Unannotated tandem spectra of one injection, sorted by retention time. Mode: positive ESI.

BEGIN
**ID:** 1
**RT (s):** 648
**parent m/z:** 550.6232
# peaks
- 101.072, Intensität 1278
- 116.105, Intensität 1438
- 117.965, Intensität 1141
- 161.864, Intensität 1073
- 244.848, Intensität 1005
- 245.050, Intensität 1073
- 254.293, Intensität 1278
- 256.269, Intensität 2534
- 268.302, Intensität 891
- 270.279, Intensität 1393
- 270.315, Intensität 1050
- 282.276, Intensität 1210
- 282.312, Intensität 1301
- 283.328, Intensität 867
- 284.300, Intensität 1256
- 298.337, Intensität 1278
- 299.310, Intensität 1187
- 310.199, Intensität 776
- 336.804, Intensität 959
- 355.153, Intensität 959
- 404.362, Intensität 1027
- 450.531, Intensität 959
- 464.525, Intensität 731
- 491.030, Intensität 1370
- 495.568, Intensität 1346
- 507.566, Intensität 1005
- 509.541, Intensität 2032
- 511.397, Intensität 1096
- 520.668, Intensität 1027
- 532.540, Intensität 1461
- 534.594, Intensität 1256
- 536.531, Intensität 776
- 539.380, Intensität 1050
- 547.350, Intensität 1096
- 547.392, Intensität 822
- 550.627, Intensität 10000
END

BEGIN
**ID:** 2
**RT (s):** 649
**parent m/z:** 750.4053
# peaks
- 108.088, Intensität 670
- 115.075, Intensität 730
- 120.966, Intensität 558
- 126.080, Intensität 447
- 146.980, Intensität 602
- 163.146, Intensität 430
- 164.020, Intensität 567
- 183.155, Intensität 447
- 184.073, Intensität 1924
- 192.187, Intensität 472
- 192.879, Intensität 490
- 203.132, Intensität 773
- 249.256, Intensität 472
- 270.252, Intensität 455
- 283.263, Intensität 850
- 287.266, Intensität 438
- 531.656, Intensität 438
- 579.861, Intensität 472
- 597.478, Intensität 490
- 605.540, Intensität 730
- 606.556, Intensität 490
- 619.524, Intensität 945
- 621.921, Intensität 507
- 641.404, Intensität 481
- 709.380, Intensität 10000
- 710.382, Intensität 8877
- 710.530, Intensität 472
- 711.226, Intensität 430
- 711.382, Intensität 6514
- 712.380, Intensität 1976
- 713.387, Intensität 662
- 713.593, Intensität 455
- 746.565, Intensität 438
- 747.476, Intensität 859
- 747.514, Intensität 472
- 748.488, Intensität 472
END

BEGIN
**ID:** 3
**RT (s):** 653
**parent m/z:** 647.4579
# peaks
- 147.119, Intensität 1948
- 154.087, Intensität 487
- 159.019, Intensität 438
- 161.139, Intensität 471
- 189.167, Intensität 422
- 209.158, Intensität 495
- 217.045, Intensität 463
- 262.254, Intensität 795
- 264.272, Intensität 1493
- 265.273, Intensität 779
- 282.289, Intensität 446
- 283.265, Intensität 430
- 291.114, Intensität 1299
- 291.171, Intensität 446
- 333.359, Intensität 511
- 347.177, Intensität 1014
- 349.185, Intensität 511
- 365.195, Intensität 430
- 371.237, Intensität 438
- 385.229, Intensität 633
- 386.236, Intensität 430
- 423.253, Intensität 487
- 424.223, Intensität 511
- 426.158, Intensität 519
- 441.291, Intensität 2622
- 442.297, Intensität 649
- 479.265, Intensität 519
- 480.280, Intensität 454
- 486.442, Intensität 438
- 498.400, Intensität 430
- 535.330, Intensität 463
- 592.393, Intensität 528
- 644.082, Intensität 430
- 645.532, Intensität 657
- 645.601, Intensität 487
- 647.459, Intensität 10000
END

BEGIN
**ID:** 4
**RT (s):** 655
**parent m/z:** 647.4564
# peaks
- 105.071, Intensität 498
- 135.007, Intensität 498
- 147.116, Intensität 1462
- 148.064, Intensität 596
- 148.127, Intensität 531
- 189.164, Intensität 520
- 190.170, Intensität 618
- 252.273, Intensität 563
- 256.173, Intensität 531
- 262.262, Intensität 748
- 264.269, Intensität 2991
- 265.271, Intensität 997
- 265.311, Intensität 607
- 266.280, Intensität 596
- 267.284, Intensität 553
- 282.280, Intensität 509
- 291.120, Intensität 921
- 320.321, Intensität 715
- 333.191, Intensität 498
- 334.335, Intensität 509
- 347.177, Intensität 2666
- 348.185, Intensität 1300
- 359.203, Intensität 520
- 383.408, Intensität 618
- 385.232, Intensität 574
- 399.083, Intensität 607
- 403.241, Intensität 574
- 441.295, Intensität 2178
- 442.301, Intensität 1636
- 591.387, Intensität 834
- 592.389, Intensität 585
- 593.405, Intensität 618
- 644.717, Intensität 531
- 645.476, Intensität 509
- 645.520, Intensität 715
- 647.455, Intensität 10000
END

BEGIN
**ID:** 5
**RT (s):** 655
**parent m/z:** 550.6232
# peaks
- 122.101, Intensität 1065
- 156.141, Intensität 903
- 168.196, Intensität 1389
- 240.265, Intensität 1157
- 254.279, Intensität 3125
- 271.119, Intensität 1482
- 278.225, Intensität 880
- 282.316, Intensität 2361
- 292.305, Intensität 1088
- 298.303, Intensität 972
- 311.289, Intensität 1042
- 313.185, Intensität 1111
- 387.380, Intensität 1042
- 405.006, Intensität 1620
- 416.212, Intensität 1088
- 451.497, Intensität 1343
- 464.523, Intensität 1227
- 489.480, Intensität 787
- 494.564, Intensität 903
- 502.536, Intensität 949
- 506.160, Intensität 1180
- 508.556, Intensität 741
- 509.031, Intensität 1227
- 509.570, Intensität 1134
- 520.400, Intensität 741
- 530.369, Intensität 1343
- 536.572, Intensität 695
- 544.995, Intensität 972
- 546.425, Intensität 787
- 547.629, Intensität 741
- 548.332, Intensität 1019
- 548.604, Intensität 764
- 548.676, Intensität 1227
- 550.628, Intensität 10000
END

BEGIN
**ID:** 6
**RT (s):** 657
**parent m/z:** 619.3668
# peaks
- 109.103, Intensität 1741
- 210.061, Intensität 2411
- 252.273, Intensität 2634
- 264.274, Intensität 2769
- 265.288, Intensität 1875
- 266.280, Intensität 1964
- 269.987, Intensität 2322
- 282.275, Intensität 1830
- 309.083, Intensität 1830
- 329.970, Intensität 2142
- 339.337, Intensität 2009
- 351.323, Intensität 2411
- 362.301, Intensität 2009
- 391.967, Intensität 2009
- 392.148, Intensität 1830
- 429.269, Intensität 1830
- 445.290, Intensität 2053
- 457.285, Intensität 1964
- 471.334, Intensität 1473
- 487.331, Intensität 2411
- 501.012, Intensität 1964
- 512.526, Intensität 2500
- 540.014, Intensität 3706
- 549.267, Intensität 1697
- 558.004, Intensität 2188
- 559.028, Intensität 1517
- 559.515, Intensität 3035
- 560.523, Intensität 1830
- 573.358, Intensität 3035
- 577.369, Intensität 1920
- 599.574, Intensität 1562
- 604.520, Intensität 2500
- 604.603, Intensität 2142
- 616.563, Intensität 7993
- 617.570, Intensität 1875
- 619.367, Intensität 10000
END

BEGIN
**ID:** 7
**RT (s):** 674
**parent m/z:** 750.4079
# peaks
- 87.046, Intensität 410
- 116.084, Intensität 397
- 122.110, Intensität 319
- 137.131, Intensität 442
- 184.075, Intensität 1541
- 202.086, Intensität 338
- 203.119, Intensität 319
- 247.240, Intensität 410
- 261.176, Intensität 423
- 292.220, Intensität 332
- 311.321, Intensität 370
- 341.186, Intensität 351
- 463.248, Intensität 338
- 530.988, Intensität 429
- 593.313, Intensität 390
- 605.554, Intensität 618
- 606.549, Intensität 435
- 615.499, Intensität 384
- 696.037, Intensität 410
- 709.383, Intensität 10000
- 709.493, Intensität 319
- 709.541, Intensität 435
- 710.388, Intensität 3914
- 711.170, Intensität 397
- 711.379, Intensität 3499
- 712.386, Intensität 1755
- 712.487, Intensität 364
- 713.366, Intensität 435
- 715.029, Intensität 312
- 725.480, Intensität 423
- 747.486, Intensität 514
- 748.501, Intensität 332
- 750.399, Intensität 306
END

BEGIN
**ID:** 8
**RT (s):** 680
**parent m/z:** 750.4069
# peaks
- 100.087, Intensität 1141
- 117.098, Intensität 1489
- 120.080, Intensität 1122
- 131.036, Intensität 812
- 184.075, Intensität 948
- 210.044, Intensität 1044
- 215.124, Intensität 870
- 252.268, Intensität 812
- 324.232, Intensität 1006
- 387.290, Intensität 1180
- 465.260, Intensität 1025
- 469.437, Intensität 832
- 529.920, Intensität 967
- 567.008, Intensität 1025
- 573.474, Intensität 832
- 604.534, Intensität 967
- 606.567, Intensität 832
- 607.569, Intensität 1122
- 608.020, Intensität 890
- 631.550, Intensität 1006
- 683.236, Intensität 1083
- 709.378, Intensität 10000
- 709.679, Intensität 1199
- 709.896, Intensität 890
- 710.380, Intensität 6460
- 710.562, Intensität 1412
- 710.914, Intensität 1064
- 711.379, Intensität 6152
- 711.474, Intensität 890
- 712.381, Intensität 4023
- 713.379, Intensität 1102
- 733.580, Intensität 1180
- 747.478, Intensität 1393
- 748.482, Intensität 870
- 748.526, Intensität 1064
- 750.406, Intensität 1528
END

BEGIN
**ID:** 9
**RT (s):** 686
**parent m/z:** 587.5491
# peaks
- 94.067, Intensität 1193
- 116.071, Intensität 1281
- 140.899, Intensität 667
- 158.958, Intensität 456
- 177.131, Intensität 1000
- 196.864, Intensität 859
- 231.792, Intensität 754
- 295.201, Intensität 930
- 321.140, Intensität 719
- 356.113, Intensität 947
- 387.237, Intensität 649
- 401.008, Intensität 912
- 402.011, Intensität 649
- 419.344, Intensität 930
- 430.481, Intensität 632
- 449.161, Intensität 614
- 478.978, Intensität 562
- 521.126, Intensität 421
- 525.373, Intensität 737
- 544.549, Intensität 807
- 551.544, Intensität 789
- 554.461, Intensität 807
- 563.626, Intensität 842
- 584.159, Intensität 737
- 584.447, Intensität 562
- 584.613, Intensität 579
- 585.548, Intensität 632
- 585.616, Intensität 877
- 587.549, Intensität 10000
END

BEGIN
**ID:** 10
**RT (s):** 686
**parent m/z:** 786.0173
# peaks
- 87.047, Intensität 1713
- 138.908, Intensität 1134
- 157.123, Intensität 1320
- 184.074, Intensität 10000
- 185.078, Intensität 1412
- 203.130, Intensität 1111
- 206.147, Intensität 1898
- 223.134, Intensität 1620
- 261.170, Intensität 1065
- 273.215, Intensität 1805
- 282.840, Intensität 1065
- 315.964, Intensität 1852
- 320.222, Intensität 1042
- 374.827, Intensität 1320
- 499.333, Intensität 995
- 524.613, Intensität 1019
- 572.162, Intensität 1320
- 577.509, Intensität 1157
- 593.516, Intensität 1042
- 601.524, Intensität 995
- 620.906, Intensität 1157
- 633.031, Intensität 1412
- 643.824, Intensität 1065
- 645.535, Intensität 1180
- 647.618, Intensität 1088
- 659.621, Intensität 1366
- 706.983, Intensität 1019
- 725.158, Intensität 1412
- 725.549, Intensität 1250
- 740.056, Intensität 1111
- 746.967, Intensität 1111
- 782.566, Intensität 3311
- 783.578, Intensität 1782
- 783.705, Intensität 1366
- 784.367, Intensität 1250
- 784.451, Intensität 1273
END

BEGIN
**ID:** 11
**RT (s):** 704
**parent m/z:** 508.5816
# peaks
- 110.083, Intensität 972
- 133.092, Intensität 811
- 149.133, Intensität 686
- 150.064, Intensität 623
- 151.081, Intensität 935
- 176.064, Intensität 898
- 226.254, Intensität 623
- 228.232, Intensität 586
- 238.249, Intensität 661
- 253.964, Intensität 673
- 254.286, Intensität 1085
- 255.255, Intensität 686
- 256.265, Intensität 1384
- 257.266, Intensität 586
- 258.283, Intensität 1547
- 264.270, Intensität 723
- 267.115, Intensität 786
- 270.328, Intensität 686
- 272.256, Intensität 798
- 282.314, Intensität 1185
- 283.244, Intensität 823
- 283.281, Intensität 686
- 286.309, Intensität 648
- 288.265, Intensität 760
- 306.318, Intensität 586
- 357.999, Intensität 735
- 469.383, Intensität 1571
- 470.372, Intensität 661
- 490.528, Intensität 611
- 492.569, Intensität 623
- 493.550, Intensität 611
- 504.865, Intensität 698
- 505.522, Intensität 823
- 506.559, Intensität 611
- 506.565, Intensität 935
- 508.581, Intensität 10000
END

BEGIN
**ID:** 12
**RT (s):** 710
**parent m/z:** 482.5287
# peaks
- 86.067, Intensität 1130
- 135.960, Intensität 643
- 162.048, Intensität 939
- 196.976, Intensität 991
- 212.236, Intensität 1061
- 226.275, Intensität 939
- 228.273, Intensität 800
- 230.245, Intensität 1200
- 238.264, Intensität 852
- 240.275, Intensität 765
- 247.024, Intensität 956
- 254.291, Intensität 2556
- 255.235, Intensität 835
- 255.290, Intensität 782
- 256.263, Intensität 557
- 258.273, Intensität 835
- 270.315, Intensität 870
- 282.312, Intensität 1356
- 284.333, Intensität 991
- 286.314, Intensität 591
- 287.317, Intensität 731
- 312.317, Intensität 974
- 324.361, Intensität 1026
- 353.028, Intensität 661
- 372.970, Intensität 852
- 415.283, Intensität 800
- 425.128, Intensität 661
- 439.290, Intensität 591
- 453.955, Intensität 782
- 464.523, Intensität 678
- 465.516, Intensität 1548
- 467.484, Intensität 731
- 477.926, Intensität 1113
- 480.354, Intensität 643
- 480.545, Intensität 5459
- 482.528, Intensität 10000
END

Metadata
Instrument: maXis
Sample: run type: blank
Title: CF Strains ASM Media
Repository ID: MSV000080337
